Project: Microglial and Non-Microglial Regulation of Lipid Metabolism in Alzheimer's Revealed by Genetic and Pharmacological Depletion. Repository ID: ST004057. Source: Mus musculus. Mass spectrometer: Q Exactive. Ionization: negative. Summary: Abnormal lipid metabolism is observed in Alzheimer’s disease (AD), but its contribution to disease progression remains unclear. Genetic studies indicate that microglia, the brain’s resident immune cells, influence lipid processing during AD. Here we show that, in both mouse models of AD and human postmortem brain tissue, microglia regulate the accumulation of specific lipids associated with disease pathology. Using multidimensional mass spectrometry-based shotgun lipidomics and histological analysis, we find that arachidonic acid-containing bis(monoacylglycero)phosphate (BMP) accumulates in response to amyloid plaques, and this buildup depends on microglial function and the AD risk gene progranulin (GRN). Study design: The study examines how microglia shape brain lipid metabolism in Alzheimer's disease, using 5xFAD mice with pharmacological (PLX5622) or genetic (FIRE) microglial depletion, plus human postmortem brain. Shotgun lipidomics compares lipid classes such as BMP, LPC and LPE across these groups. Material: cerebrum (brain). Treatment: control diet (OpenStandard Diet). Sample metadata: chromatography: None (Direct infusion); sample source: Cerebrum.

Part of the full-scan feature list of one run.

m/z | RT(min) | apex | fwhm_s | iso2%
881.515 | 0.51 | 1.5e5 | 3 | -
735.476 | 0.51 | 1.5e5 | 3 | -
886.604 | 0.51 | 1.4e5 | 3 | -
860.589 | 0.51 | 1.4e5 | 3 | -
824.542 | 0.51 | 1.3e5 | 4 | -
760.484 | 0.51 | 1.3e5 | 2 | -
747.477 | 0.51 | 1.3e5 | 3 | -
756.380 | 0.51 | 1.2e5 | 4 | -
865.500 | 0.51 | 1.2e5 | 4 | 19
767.935 | 0.51 | 1.1e5 | 4 | -
822.538 | 0.51 | 1.1e5 | 4 | -
723.494 | 0.51 | 1.1e5 | 3 | -
772.484 | 0.51 | 1.0e5 | 3 | -
832.546 | 0.51 | 9.9e4 | 4 | -
723.476 | 0.51 | 9.8e4 | 3 | -
797.531 | 0.51 | 9.4e4 | 3 | -
585.432 | 0.51 | 9.2e4 | 3 | -
808.511 | 0.51 | 8.8e4 | 12 | -
850.569 | 0.51 | 8.7e4 | 3 | -
806.495 | 0.51 | 8.4e4 | 4 | -
876.621 | 0.51 | 8.0e4 | 14 | -
875.926 | 0.51 | 7.8e4 | 4 | -
712.483 | 0.51 | 7.6e4 | 3 | -
809.935 | 0.51 | 7.6e4 | 3 | -
759.977 | 0.51 | 7.5e4 | 3 | -
740.008 | 0.51 | 7.4e4 | 2 | -
710.468 | 0.51 | 7.3e4 | 3 | -
878.495 | 0.51 | 1.1e5 | 4 | 26
739.504 | 0.59 | 9.0e4 | 3 | -
709.941 | 0.60 | 1.2e5 | 3 | -
727.001 | 0.60 | 8.5e4 | 5 | -
572.306 | 0.61 | 1.0e6 | 3 | 5
726.369 | 0.61 | 2.8e5 | 4 | 10
628.369 | 0.61 | 2.7e5 | 3 | -
602.317 | 0.61 | 2.6e5 | 3 | -
658.380 | 0.61 | 1.5e5 | 3 | -
687.477 | 0.61 | 1.3e5 | 9 | -
812.541 | 0.61 | 1.1e5 | 8 | -
584.949 | 0.61 | 1.0e5 | 3 | -
817.932 | 0.61 | 8.5e4 | 2 | -
